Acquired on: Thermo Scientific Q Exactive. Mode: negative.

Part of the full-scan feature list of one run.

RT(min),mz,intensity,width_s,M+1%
1.30,118.030,8.8e4,14,-
1.30,153.056,8.0e4,12,-
1.30,166.051,7.7e4,15,-
1.30,155.035,7.5e4,6,-
1.30,174.077,7.4e4,4,-
1.30,120.987,7.0e4,20,-
1.31,157.051,3.4e5,12,-
1.31,178.815,2.5e5,5,-
1.31,114.936,2.4e5,12,-
1.31,176.817,1.8e5,4,-
1.31,412.192,1.7e5,6,-
1.31,381.009,1.7e5,8,-
1.31,169.850,1.7e5,3,-
1.31,496.045,1.5e5,9,-
1.31,130.051,1.5e5,14,-
1.31,345.016,1.2e5,6,-
1.31,239.033,1.2e5,10,-
1.31,256.996,1.1e5,7,-
1.31,181.009,1.0e5,6,-
1.31,278.133,8.5e4,8,-
1.31,76.012,7.8e4,16,-
1.31,188.101,7.2e4,5,-
1.32,93.035,3.6e5,16,-
1.32,173.082,3.4e5,12,-
1.32,248.997,2.8e5,6,-
1.32,143.991,2.5e5,8,-
1.32,143.035,1.5e5,9,-
1.32,110.025,1.5e5,13,-
1.32,157.873,1.5e5,4,-
1.32,148.907,1.3e5,6,-
1.32,92.034,1.3e5,18,-
1.32,167.852,1.3e5,3,-
1.32,161.046,1.2e5,21,-
1.32,219.124,1.0e5,8,-
1.32,263.114,8.6e4,11,-
1.32,127.015,8.2e4,10,-
1.32,133.992,8.1e4,4,-
1.32,259.155,7.3e4,11,-
1.33,202.026,2.9e5,14,-
1.33,454.188,2.8e5,8,-
1.33,187.061,2.5e5,12,-
1.33,249.027,2.3e5,7,-
1.33,216.033,1.4e5,14,-
1.33,94.972,1.4e5,16,-
1.33,126.936,1.1e5,10,-
1.33,116.935,1.1e5,10,-
1.33,205.108,9.1e4,8,-
1.33,83.049,9.0e4,16,-
1.33,152.035,9.0e4,10,-
1.33,146.054,8.9e4,8,-
1.33,140.072,8.4e4,8,-
1.33,124.040,8.2e4,14,-
1.33,108.022,8.0e4,14,-
1.33,172.106,7.3e4,9,-
1.33,100.934,7.0e4,10,-
1.34,98.949,2.8e5,10,-
1.34,104.021,2.3e5,11,-
1.34,189.077,2.0e5,10,-
1.34,144.067,1.3e5,9,-
1.34,250.019,1.1e5,7,-
1.34,130.944,1.0e5,11,-
1.34,100.946,9.7e4,9,-
1.34,199.061,8.2e4,6,-
1.34,144.916,8.1e4,4,-
1.34,136.991,8.0e4,14,-
1.34,82.954,7.9e4,8,-
1.35,147.066,3.1e5,10,-
1.35,172.098,1.2e5,12,-
1.35,178.051,1.2e5,8,-
1.35,168.067,1.0e5,12,-
1.35,128.933,8.4e4,8,-
1.35,219.007,7.9e4,9,-
1.35,100.926,7.8e4,5,-
1.35,142.917,7.7e4,5,-
1.35,215.002,7.4e4,4,-
1.35,164.072,7.3e4,18,-
1.35,452.217,7.0e4,4,-
1.35,192.067,6.5e4,12,-
1.36,202.091,2.3e5,10,-
1.36,200.986,1.9e5,14,-
1.36,72.993,1.2e5,14,-
1.36,183.005,1.2e5,18,-
1.36,166.015,1.1e5,15,-
1.36,127.051,8.0e4,13,-
1.36,139.023,7.6e4,17,-
1.36,157.994,7.0e4,7,-
1.36,90.019,5.9e4,9,-
1.37,172.040,2.0e5,12,-
1.37,169.017,8.8e4,27,-
1.38,119.947,2.8e5,10,-
1.38,115.921,2.1e5,10,-
1.38,173.995,1.1e5,14,-
1.38,121.944,7.8e4,12,-
1.38,459.327,6.9e4,6,-
1.38,865.579,6.7e4,17,-
1.38,469.026,6.7e4,3,-
1.39,189.861,1.0e5,9,-
1.39,204.923,6.5e4,8,-
1.39,182.010,6.3e4,13,-
1.40,353.014,1.5e5,6,-
